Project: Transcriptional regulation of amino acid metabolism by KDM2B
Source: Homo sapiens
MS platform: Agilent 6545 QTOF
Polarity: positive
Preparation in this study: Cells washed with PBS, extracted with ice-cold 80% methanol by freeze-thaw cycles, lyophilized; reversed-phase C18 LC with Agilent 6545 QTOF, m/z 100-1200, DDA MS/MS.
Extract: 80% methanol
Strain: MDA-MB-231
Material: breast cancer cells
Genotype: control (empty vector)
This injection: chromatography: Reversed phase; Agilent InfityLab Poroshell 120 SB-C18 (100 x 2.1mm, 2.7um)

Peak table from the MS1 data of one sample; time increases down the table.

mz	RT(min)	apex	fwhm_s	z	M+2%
513.4475	17.91	4.2e5	42	-	-
607.4771	17.91	3.7e5	54	-	-
504.4423	17.91	3.4e5	37	-	-
432.4492	17.91	2.1e5	3	-	-
198.1847	17.91	1.6e5	5	-	-
232.1900	17.91	1.6e5	66	-	-
470.4746	17.92	1.3e6	48	-	-
469.4600	17.92	2.7e5	30	-	-
439.4133	17.92	2.3e5	14	-	-
437.2234	17.92	2.1e5	8	-	-
91.0392	17.93	3.2e5	10	-	-
370.3669	17.94	4.4e5	4	-	-
353.3399	17.94	4.4e5	5	-	-
468.4576	17.96	5.8e5	39	-	-
107.0523	17.96	4.9e5	127	-	-
406.3030	17.96	2.7e5	10	-	-
682.5517	17.96	1.5e5	8	-	-
672.5640	17.97	1.3e6	57	-	-
551.4858	17.97	1.0e6	60	-	-
216.1590	17.97	1.0e6	4	1	-
567.4976	17.97	8.4e5	30	-	-
553.4427	17.97	7.9e5	54	-	-
425.3802	17.97	7.3e5	83	-	-
331.2478	17.97	7.2e5	47	-	-
709.5984	17.97	5.7e5	35	-	-
414.4198	17.97	4.5e5	53	-	-
403.3519	17.97	4.0e5	4	-	-
93.0369	17.97	2.5e5	97	-	-
766.5662	17.97	2.3e5	36	1	-
604.5503	17.97	2.0e5	53	-	-
953.8709	17.97	1.9e5	57	-	-
752.6919	17.97	1.8e5	6	-	-
198.1486	17.97	1.7e5	3	-	-
312.3251	17.97	1.6e5	39	-	-
902.8173	17.98	1.5e6	35	1	34
478.3890	17.98	1.2e6	35	-	-
589.5580	17.98	1.2e6	59	-	-
454.4425	17.98	9.8e5	64	-	-
528.4676	17.98	7.2e5	55	-	-
571.5290	17.98	5.7e5	35	1	-
